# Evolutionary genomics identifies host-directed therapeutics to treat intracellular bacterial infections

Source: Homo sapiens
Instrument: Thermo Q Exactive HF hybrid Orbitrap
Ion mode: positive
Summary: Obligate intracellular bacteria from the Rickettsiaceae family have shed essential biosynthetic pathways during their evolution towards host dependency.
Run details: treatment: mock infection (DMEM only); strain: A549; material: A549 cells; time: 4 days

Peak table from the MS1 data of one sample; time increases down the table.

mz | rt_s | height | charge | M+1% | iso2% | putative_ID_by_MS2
1536.100 | 354 | 6.3e7 | 1 | 96 | 49 |
820.621 | 354 | 4.6e7 | 1 | 56 | - | PC O-40:6, C48H86NO7P [M+H]+
627.535 | 354 | 1.5e7 | 1 | 39 | - |
770.605 | 354 | 4.3e8 | 1 | 47 | - |
1512.103 | 354 | 4.9e7 | 1 | 97 | 39 |
934.638 | 354 | 1.4e7 | 1 | 66 | 20 | PI 40:3, C49H89O13P [M+NH4]+
1539.148 | 355 | 1.1e7 | - | - | - |
744.554 | 356 | 2.6e8 | 1 | 48 | - | C41H79NO8P+
1488.147 | 356 | 2.5e7 | 1 | 95 | - |
744.590 | 356 | 7.7e8 | 1 | 48 | - |
796.621 | 356 | 1.9e8 | 1 | 51 | 14 |
822.636 | 356 | 2.5e7 | 1 | 52 | - | PC O-40:5, C48H88NO7P [M+H]+
836.616 | 356 | 2.0e7 | 1 | 46 | - |
794.569 | 356 | 1.7e7 | 1 | 52 | - |
537.535 | 357 | 1.6e7 | 1 | 40 | - |
1464.174 | 357 | 4.0e7 | 1 | 96 | - |
1440.174 | 358 | 3.3e7 | 1 | 103 | 47 |
1514.184 | 358 | 1.4e7 | 1 | 102 | - |
720.590 | 358 | 1.2e9 | 1 | 45 | 12 |
774.601 | 358 | 1.6e8 | 1 | 47 | - |
794.606 | 358 | 1.1e8 | 1 | 53 | - | PC O-38:5, C46H84NO7P [M+H]+
1490.190 | 358 | 3.4e7 | 1 | 88 | - |
1466.188 | 359 | 5.7e7 | 1 | 87 | 44 |
301.794 | 359 | 1.4e7 | - | - | - |
776.558 | 360 | 7.3e7 | 1 | 51 | 16 | C45H79NO7P+
1516.205 | 360 | 2.0e7 | 1 | 102 | - |
1532.199 | 360 | 1.3e7 | 1 | 96 | 57 |
842.590 | 360 | 1.2e7 | - | - | - |
1558.213 | 360 | 1.3e7 | 1 | 97 | 50 |
726.543 | 361 | 2.9e8 | 1 | 45 | 12 |
800.616 | 361 | 7.2e7 | 1 | 53 | 14 | C45H87NO8P+
1490.160 | 361 | 1.6e7 | - | - | - |
748.612 | 361 | 2.9e8 | - | - | - |
680.480 | 362 | 8.0e7 | 1 | 48 | 14 |
750.558 | 362 | 4.7e7 | 1 | 54 | - |
663.454 | 362 | 8.7e7 | 1 | 48 | 12 |
1409.053 | 362 | 1.1e7 | 1 | 121 | 59 |
746.606 | 363 | 2.4e9 | 1 | 47 | - |
1492.205 | 363 | 1.2e8 | 1 | 94 | 48 |
749.615 | 363 | 5.7e7 | 1 | 15 | - |
764.574 | 363 | 5.1e7 | 1 | 55 | 17 |
1472.143 | 363 | 3.8e7 | 1 | 90 | 50 |
1498.157 | 363 | 1.9e7 | 1 | 91 | 44 |
301.791 | 363 | 1.4e7 | - | - | - |
756.554 | 364 | 1.6e7 | 1 | 47 | - |
1518.219 | 365 | 6.0e7 | 1 | 90 | 48 |
784.621 | 365 | 2.1e7 | 1 | 50 | - | C45H87NO7P+
1542.220 | 365 | 1.9e7 | 1 | 100 | - |
772.621 | 366 | 1.0e9 | 1 | 49 | 12 |
796.621 | 366 | 2.6e8 | 1 | 52 | - |
732.590 | 366 | 1.1e7 | 1 | 50 | - | PC O-33:1, C41H82NO7P [M+H]+
822.637 | 366 | 5.4e7 | 1 | 56 | 14 | PC O-40:5, C48H88NO7P [M+H]+
1544.234 | 367 | 3.1e7 | 1 | 90 | 47 |
1568.236 | 367 | 1.2e7 | 1 | 113 | 50 |
794.569 | 368 | 1.8e7 | 1 | 57 | - | C45H81NO8P+
782.605 | 368 | 1.3e7 | 1 | 51 | - |
848.652 | 368 | 1.2e7 | 1 | 59 | 16 | PC O-42:6, C50H90NO7P [M+H]+
759.608 | 368 | 1.1e7 | - | - | - |
1474.158 | 369 | 1.8e7 | 1 | 85 | 43 |
826.632 | 369 | 1.8e7 | 1 | 45 | 14 |
1404.080 | 369 | 1.8e7 | 1 | 84 | 42 |
702.543 | 369 | 3.6e8 | 1 | 45 | 12 |
734.606 | 370 | 4.7e7 | 1 | 49 | 12 | PC O-33:0, C41H84NO7P [M+H]+
812.616 | 371 | 3.0e8 | 1 | 51 | - | PC 38:3, C46H86NO8P [M+H]+
1454.094 | 371 | 2.8e7 | 1 | 104 | 53 |
798.636 | 371 | 1.3e8 | 1 | 50 | 11 | PC O-38:3, C46H88NO7P [M+H]+
838.632 | 371 | 7.9e7 | 1 | 54 | 17 |
732.554 | 371 | 2.5e7 | 1 | 43 | - |
864.647 | 371 | 1.9e7 | 1 | 57 | 18 | PC 42:5, C50H90NO8P [M+H]+
752.559 | 372 | 3.8e8 | 1 | 50 | 14 |
785.654 | 372 | 8.0e7 | 1 | 54 | 16 | SM 40:2;O2, C45H89N2O6P [M+H]+
771.572 | 372 | 2.1e7 | - | - | - |
1504.108 | 372 | 1.6e7 | 1 | 93 | 50 |
759.639 | 372 | 4.7e7 | 1 | 31 | - | SM 38:1;O2, C43H87N2O6P [M+H]+
1514.151 | 372 | 1.9e7 | 1 | 82 | - |
770.569 | 373 | 4.1e7 | - | - | - | C43H81NO8P+
778.574 | 373 | 2.1e7 | 1 | 57 | - |
820.621 | 373 | 1.6e7 | - | - | - | C46H88NNaO7P+
1524.187 | 373 | 1.3e7 | 1 | 102 | 59 |
762.601 | 373 | 6.0e8 | 1 | 46 | 13 | PC 34:0, C42H84NO8P [M+H]+
1490.151 | 374 | 1.2e7 | 1 | 91 | - |
728.559 | 374 | 1.1e8 | 1 | 48 | 13 |
1540.166 | 374 | 1.9e7 | 1 | 84 | - |
784.621 | 374 | 1.7e7 | - | - | - | C45H87NO7P+
301.792 | 374 | 1.1e7 | - | - | - |
1550.210 | 375 | 4.0e7 | 1 | 96 | 49 |
758.606 | 375 | 3.4e7 | 1 | 47 | - | C43H85NO7P+
1560.231 | 375 | 1.3e7 | 1 | 100 | 51 |
705.559 | 375 | 1.2e7 | 1 | 25 | - |
1516.165 | 376 | 1.6e7 | 1 | 93 | 51 |
811.669 | 377 | 1.5e8 | 1 | 55 | 17 | SM 42:3;O2, C47H91N2O6P [M+H]+
818.591 | 377 | 1.4e7 | - | - | - | PS 38:1, C44H84NO10P [M+H]+
788.616 | 378 | 3.1e9 | 1 | 50 | 14 | PC 36:1, C44H86NO8P [M+H]+
1542.178 | 378 | 1.3e7 | 1 | 68 | 38 |
1576.225 | 378 | 1.5e8 | 1 | 103 | 54 |
301.792 | 379 | 1.4e7 | - | - | - |
1558.178 | 381 | 3.4e7 | 1 | 90 | 45 |
796.584 | 382 | 1.8e7 | 1 | 57 | - | C45H83NO8P+
740.559 | 382 | 1.7e7 | 1 | 43 | - |
1540.131 | 382 | 1.6e7 | 1 | 93 | - |
